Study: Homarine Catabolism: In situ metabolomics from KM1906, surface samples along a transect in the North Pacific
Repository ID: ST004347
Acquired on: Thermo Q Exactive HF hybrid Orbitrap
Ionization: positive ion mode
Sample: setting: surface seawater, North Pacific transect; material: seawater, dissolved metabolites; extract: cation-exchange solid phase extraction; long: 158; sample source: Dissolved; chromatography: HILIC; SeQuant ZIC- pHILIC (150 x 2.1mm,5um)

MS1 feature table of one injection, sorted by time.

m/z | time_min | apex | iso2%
73.040 | 0.07 | 5.5e4 | -
156.102 | 0.07 | 3.7e4 | -
126.092 | 0.12 | 4.8e4 | -
133.097 | 0.12 | 4.3e4 | -
365.104 | 0.13 | 5.8e4 | -
312.229 | 0.15 | 4.6e4 | -
358.201 | 0.15 | 4.6e4 | -
230.085 | 0.15 | 3.0e4 | -
388.212 | 0.15 | 2.8e4 | -
248.164 | 0.15 | 2.7e4 | -
426.156 | 0.15 | 2.6e4 | -
213.078 | 0.15 | 1.8e4 | -
363.088 | 0.16 | 8.2e4 | -
141.113 | 0.16 | 5.9e4 | -
95.019 | 0.16 | 3.3e4 | -
427.141 | 0.16 | 2.1e4 | -
367.094 | 0.18 | 6.8e4 | -
130.065 | 0.18 | 4.9e4 | -
709.515 | 0.18 | 2.5e4 | -
150.091 | 0.18 | 2.0e4 | -
142.159 | 0.18 | 1.9e4 | -
371.327 | 0.18 | 1.9e4 | -
482.405 | 0.18 | 1.9e4 | -
382.130 | 0.18 | 1.7e4 | -
286.213 | 0.19 | 3.1e4 | -
358.234 | 0.19 | 2.6e4 | -
319.055 | 0.19 | 2.0e4 | -
149.014 | 0.19 | 1.8e4 | -
139.075 | 0.19 | 1.7e4 | -
81.053 | 0.19 | 1.6e4 | -
215.164 | 0.21 | 2.0e4 | -
75.103 | 0.21 | 1.6e4 | -
329.280 | 0.23 | 3.7e4 | -
136.112 | 0.23 | 2.8e4 | -
399.395 | 0.23 | 1.8e4 | -
141.983 | 0.24 | 1.9e4 | -
152.128 | 0.24 | 1.7e4 | -
342.108 | 0.26 | 5.5e4 | -
208.935 | 0.26 | 2.3e4 | -
105.070 | 0.26 | 1.5e4 | -
114.105 | 0.27 | 6.3e4 | -
73.065 | 0.27 | 3.7e4 | -
262.144 | 0.27 | 2.0e4 | -
104.107 | 0.27 | 1.5e4 | -
210.029 | 0.29 | 1.6e4 | -
460.270 | 0.30 | 2.6e4 | -
191.128 | 0.30 | 2.5e4 | -
211.169 | 0.30 | 1.7e4 | -
383.114 | 0.30 | 1.7e4 | -
170.154 | 0.30 | 1.7e4 | -
213.094 | 0.32 | 1.5e4 | -
154.086 | 0.33 | 1.5e4 | -
288.113 | 0.35 | 4.6e4 | -
139.988 | 0.35 | 4.5e4 | -
168.946 | 0.35 | 2.8e4 | -
111.067 | 0.35 | 1.5e4 | -
382.082 | 0.35 | 1.4e4 | -
141.113 | 0.37 | 7.6e4 | -
242.223 | 0.37 | 2.3e4 | -
234.918 | 0.37 | 2.3e4 | -
304.285 | 0.37 | 1.6e4 | -
249.185 | 0.37 | 1.5e4 | -
275.277 | 0.38 | 1.6e4 | -
71.050 | 0.40 | 2.1e4 | -
438.379 | 0.40 | 1.5e4 | -
156.991 | 0.41 | 2.0e4 | -
360.181 | 0.41 | 1.9e4 | -
227.201 | 0.41 | 1.8e4 | -
497.970 | 0.41 | 1.7e4 | -
255.075 | 0.43 | 2.6e4 | -
160.023 | 0.43 | 1.6e4 | -
381.384 | 0.43 | 1.6e4 | -
78.956 | 0.43 | 1.4e4 | -
170.118 | 0.45 | 1.5e4 | -
152.128 | 0.45 | 1.5e4 | -
180.102 | 0.46 | 1.9e4 | -
112.112 | 0.46 | 1.5e4 | -
153.077 | 0.48 | 1.5e4 | -
123.081 | 0.49 | 1.6e4 | -
324.217 | 0.51 | 2.8e4 | -
359.205 | 0.51 | 1.6e4 | -
227.366 | 0.52 | 1.8e4 | -
100.040 | 0.52 | 1.7e4 | -
157.122 | 0.52 | 1.7e4 | -
84.058 | 0.54 | 2.8e4 | -
186.953 | 0.54 | 2.6e4 | -
268.155 | 0.54 | 1.7e4 | -
184.038 | 0.55 | 2.4e4 | -
129.139 | 0.55 | 1.6e4 | -
287.120 | 0.63 | 1.7e4 | -
226.211 | 0.63 | 1.6e4 | -
209.154 | 0.63 | 1.5e4 | -
141.113 | 0.66 | 7.8e4 | -
243.055 | 0.66 | 3.2e4 | -
166.975 | 0.66 | 1.7e4 | -
264.160 | 0.66 | 1.6e4 | -
139.075 | 0.66 | 1.5e4 | -
159.030 | 0.68 | 5.5e4 | -
148.112 | 0.68 | 4.5e4 | -
144.081 | 0.68 | 3.9e4 | -
